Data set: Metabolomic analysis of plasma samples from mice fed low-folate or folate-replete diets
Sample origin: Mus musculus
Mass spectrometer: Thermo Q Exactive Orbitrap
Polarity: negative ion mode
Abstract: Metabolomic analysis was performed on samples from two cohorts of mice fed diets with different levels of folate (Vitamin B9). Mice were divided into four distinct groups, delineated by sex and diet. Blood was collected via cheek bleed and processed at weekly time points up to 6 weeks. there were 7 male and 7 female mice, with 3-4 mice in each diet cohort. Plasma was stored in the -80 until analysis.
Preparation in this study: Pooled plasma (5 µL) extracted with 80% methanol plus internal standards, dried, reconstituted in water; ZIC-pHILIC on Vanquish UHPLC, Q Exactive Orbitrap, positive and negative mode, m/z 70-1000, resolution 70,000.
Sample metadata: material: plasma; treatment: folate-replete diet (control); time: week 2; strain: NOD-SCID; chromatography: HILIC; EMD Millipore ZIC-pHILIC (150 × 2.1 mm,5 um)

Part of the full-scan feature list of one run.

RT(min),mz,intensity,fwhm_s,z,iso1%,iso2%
3.06,275.104,4.6e4,18,-,-,-
3.06,301.112,3.8e4,19,-,-,-
3.06,148.044,3.7e4,14,-,-,-
3.06,364.021,3.6e4,10,-,-,-
3.08,144.046,2.1e5,18,-,-,-
3.08,137.061,4.3e4,13,-,-,-
3.10,188.036,2.8e5,14,1,10,-
3.10,201.114,1.7e5,27,1,15,-
3.10,192.982,7.5e4,10,-,-,-
3.12,149.028,6.6e4,16,-,-,-
3.12,322.151,5.0e4,24,-,-,-
3.12,265.120,4.5e4,25,-,-,-
3.12,198.069,4.4e4,14,-,-,-
3.12,164.900,3.9e4,6,-,-,-
3.14,156.997,9.6e4,10,-,-,-
3.14,162.903,6.5e4,10,-,-,-
3.16,138.020,3.6e5,14,1,7,-
3.16,419.059,6.5e4,16,-,-,-
3.16,246.008,5.6e4,10,-,-,-
3.16,152.072,3.6e4,118,-,-,-
3.18,263.060,1.8e5,19,1,12,-
3.18,99.045,3.8e4,81,-,-,-
3.18,174.078,3.4e4,26,-,-,-
3.20,321.148,2.8e5,21,-,-,-
3.20,151.052,2.8e5,13,-,-,-
3.20,124.041,6.1e4,13,-,-,-
3.22,131.035,5.9e4,25,-,-,-
3.22,90.954,4.9e4,22,-,-,-
3.22,234.081,3.7e4,27,-,-,-
3.24,125.900,1.6e5,60,-,-,-
3.24,218.046,1.1e5,13,-,-,-
3.24,156.046,6.6e4,14,-,-,-
3.24,169.051,4.3e4,18,-,-,-
3.24,146.062,4.2e4,14,-,-,-
3.24,285.800,4.0e4,76,-,-,-
3.26,259.046,1.1e5,13,-,-,-
3.26,106.041,7.7e4,14,-,-,-
3.26,186.078,6.3e4,24,-,-,-
3.28,186.114,3.9e5,27,-,-,-
3.28,195.034,3.7e4,26,-,-,-
